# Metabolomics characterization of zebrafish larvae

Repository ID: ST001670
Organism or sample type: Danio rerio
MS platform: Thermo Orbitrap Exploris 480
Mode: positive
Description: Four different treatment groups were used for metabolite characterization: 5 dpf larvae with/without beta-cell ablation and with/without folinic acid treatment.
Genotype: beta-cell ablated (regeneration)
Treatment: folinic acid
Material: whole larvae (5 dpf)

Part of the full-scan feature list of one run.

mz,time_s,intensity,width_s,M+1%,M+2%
124.087,66,1.8e6,3,-,-
85.076,70,9.7e5,2,4,-
81.045,73,1.2e6,6,-,-
124.087,82,1.5e6,3,-,-
81.045,82,1.5e6,13,-,-
98.071,82,1.3e6,3,-,-
85.076,82,1.1e6,3,-,-
81.045,92,1.4e6,11,-,-
81.045,107,1.5e6,5,-,-
119.060,108,3.7e6,5,7,-
216.044,108,2.4e6,5,7,4
233.070,108,2.1e6,5,8,5
136.087,108,1.1e6,5,8,-
81.045,109,1.5e6,9,-,-
365.037,111,1.1e6,6,15,7
367.053,111,2.3e6,5,15,8
436.252,114,3.0e6,6,27,3
410.236,115,2.5e6,7,24,3
414.268,115,1.2e6,7,25,-
385.274,119,3.7e6,3,30,3
884.544,119,3.3e6,6,54,18
332.153,119,2.6e6,4,17,4
356.189,119,2.4e6,6,19,10
334.205,119,2.4e6,5,20,4
320.189,119,2.4e6,4,16,4
454.226,119,1.5e6,3,32,-
351.076,119,1.5e6,4,15,4
332.189,119,1.4e6,5,16,6
330.173,119,1.4e6,3,16,-
308.189,119,1.2e6,4,16,4
322.205,119,1.1e6,4,16,-
430.380,119,1.1e6,10,28,-
270.106,119,1.1e6,3,13,-
346.205,119,1.0e6,6,17,-
306.173,119,1.0e6,4,14,4
336.221,119,9.0e5,6,-,-
534.346,121,3.0e6,9,29,5
282.137,121,9.6e5,7,11,6
124.087,123,1.1e6,3,-,-
252.029,124,1.2e7,6,6,4
384.184,124,6.0e6,6,21,3
172.072,124,9.0e5,6,7,-
85.076,125,1.1e6,3,-,-
436.379,125,1.3e6,6,33,5
328.137,126,1.3e6,6,21,-
81.045,132,1.8e6,26,-,-
367.284,133,1.3e6,6,25,-
295.227,133,1.2e6,8,20,-
246.152,133,9.4e5,6,12,-
768.538,135,2.0e6,6,44,12
330.264,135,9.7e5,7,22,-
550.341,136,7.6e7,5,31,7
393.286,136,3.8e7,6,22,3
376.259,136,3.4e7,5,22,3
417.336,136,2.6e7,5,30,5
470.384,136,1.6e7,5,28,5
399.326,136,5.4e6,5,31,4
506.192,136,2.0e6,6,26,-
421.317,136,1.7e6,7,25,-
311.186,136,1.3e6,4,17,-
497.293,136,1.1e6,5,31,-
435.347,137,1.6e6,5,29,-
325.201,137,1.1e6,6,-,-
285.123,139,5.4e6,5,17,-
267.196,139,1.2e6,6,-,-
302.233,139,9.4e5,8,18,-
387.193,139,3.7e6,8,24,4
310.238,139,2.0e6,9,-,-
166.086,139,9.4e5,3,-,-
81.045,141,2.0e6,5,-,-
208.097,143,1.9e7,6,12,-
880.512,143,1.3e7,7,52,-
162.055,143,7.4e6,6,10,-
249.206,143,7.2e6,7,15,-
268.227,143,4.9e6,8,-,-
225.123,143,4.6e6,7,13,-
266.233,143,2.4e6,7,-,-
180.065,143,2.1e6,6,11,-
242.212,143,1.2e6,8,-,-
341.316,143,1.0e6,8,24,-
270.243,144,3.0e6,9,19,-
252.028,144,1.2e6,4,-,-
296.258,145,8.4e7,8,20,1
298.274,145,2.6e7,5,20,2
280.264,145,2.4e7,7,20,-
228.196,145,1.8e7,7,14,-
294.243,145,1.1e7,8,18,5
279.232,145,7.5e6,8,18,-
214.180,145,6.0e6,5,11,-
278.248,145,5.0e6,5,20,-
254.248,145,4.7e6,6,18,-
200.164,145,4.6e6,3,12,-
312.253,145,3.6e6,5,20,-
324.290,145,3.6e6,5,22,-
532.385,145,3.3e6,4,31,5
263.237,145,3.0e6,5,19,-
576.411,145,3.0e6,4,33,7
332.235,145,3.0e6,8,22,41
488.358,145,2.5e6,5,26,-
620.437,145,2.1e6,4,39,8
261.221,145,2.0e6,6,22,-
444.332,145,2.0e6,5,28,-
292.227,145,1.5e6,8,17,-
318.240,145,1.5e6,5,21,-
339.301,145,1.5e6,5,21,-
277.216,145,1.5e6,8,-,-
654.332,145,1.4e6,6,37,-
314.269,145,1.4e6,5,18,-
276.232,145,1.4e6,5,-,-
356.280,145,1.3e6,7,20,-
400.306,145,1.3e6,7,26,-
233.226,145,1.2e6,5,19,-
664.463,145,1.2e6,5,35,-
223.064,145,1.1e6,6,-,-
193.159,145,1.1e6,5,-,-
251.237,145,1.0e6,7,-,-
297.082,145,1.0e6,6,-,-
211.169,145,9.9e5,6,-,-
350.305,145,9.7e5,5,20,39
212.165,145,9.7e5,5,-,-
172.133,145,9.1e5,5,-,-
226.180,145,9.0e5,5,-,-
186.149,147,2.3e6,7,12,-
352.321,148,1.3e7,10,23,3
171.149,149,1.9e6,11,-,-
153.048,150,1.8e8,5,7,5
136.021,150,1.5e6,5,8,-
169.043,150,1.4e6,9,9,4
185.020,150,1.3e6,6,7,9
154.048,150,9.6e5,5,14,68
808.512,151,4.7e6,7,48,17
216.196,151,2.9e6,4,11,-
94.065,151,2.3e6,5,7,-
367.011,151,1.4e6,10,-,-
561.536,151,1.2e6,5,48,-
172.133,151,3.8e6,6,11,-
834.528,151,1.6e6,7,53,-
81.045,152,2.1e6,9,-,-
623.504,152,1.5e6,7,46,-
364.187,152,1.5e6,5,18,-
303.010,153,2.2e6,5,13,10
874.544,153,1.7e6,7,49,-
320.037,153,1.3e6,5,11,10
309.227,154,1.1e6,5,13,-
223.054,154,9.9e5,5,9,-
282.279,155,8.1e7,11,20,2
256.264,155,4.3e6,6,19,2
257.222,155,2.9e6,4,16,-
760.585,155,2.4e6,5,44,17
85.076,155,1.9e6,3,-,-
269.086,155,1.7e6,5,15,-
265.253,155,1.7e6,12,19,-
554.176,157,1.0e6,12,54,34
251.185,157,9.7e5,7,13,-
371.101,157,9.6e5,12,32,18
563.551,158,1.1e7,11,40,8
448.111,158,2.4e6,5,20,7
734.570,158,1.6e6,6,41,11
354.337,158,1.4e6,10,25,-
563.171,158,1.1e6,5,33,6
172.072,160,1.1e8,5,6,-
173.069,160,1.1e6,5,-,-
228.196,161,7.4e6,6,15,1
885.549,161,1.1e6,10,51,-
226.180,162,4.4e6,4,14,-
244.191,162,4.1e6,5,13,-
625.519,162,2.2e6,9,45,-
181.026,162,1.5e6,5,6,-
327.098,162,1.0e6,5,18,-
364.342,162,9.7e5,8,22,-
198.053,162,9.3e5,5,-,-
85.076,163,1.9e6,4,-,-
331.205,164,2.5e7,7,18,4
836.544,164,9.8e6,14,50,17
81.045,164,2.0e6,10,-,-
214.180,165,1.5e6,5,12,-
212.165,166,1.3e6,5,11,-
862.520,166,1.0e6,6,50,-
124.087,167,3.0e6,3,-,-
85.076,167,9.4e5,3,-,-
287.070,168,4.6e6,4,11,4
188.067,168,4.0e6,4,7,-
304.096,168,2.2e6,3,10,4
162.055,168,1.0e6,4,7,-
579.166,169,9.5e5,4,23,-
317.189,170,7.9e6,5,17,4
416.228,170,7.2e6,5,23,4
460.154,170,1.8e6,4,-,-
314.132,170,1.3e6,4,25,-
300.116,170,1.2e6,4,17,-
461.162,171,1.2e7,5,-,-
462.169,171,1.0e7,5,21,3
81.045,171,2.1e6,46,-,-
198.149,171,9.0e5,5,-,-
284.122,172,8.4e7,5,17,4
282.279,172,2.1e7,3,19,-
472.342,172,1.4e7,3,32,-
280.075,172,7.1e6,3,12,5
269.086,172,5.1e6,3,-,-
240.106,172,3.0e6,5,4,5
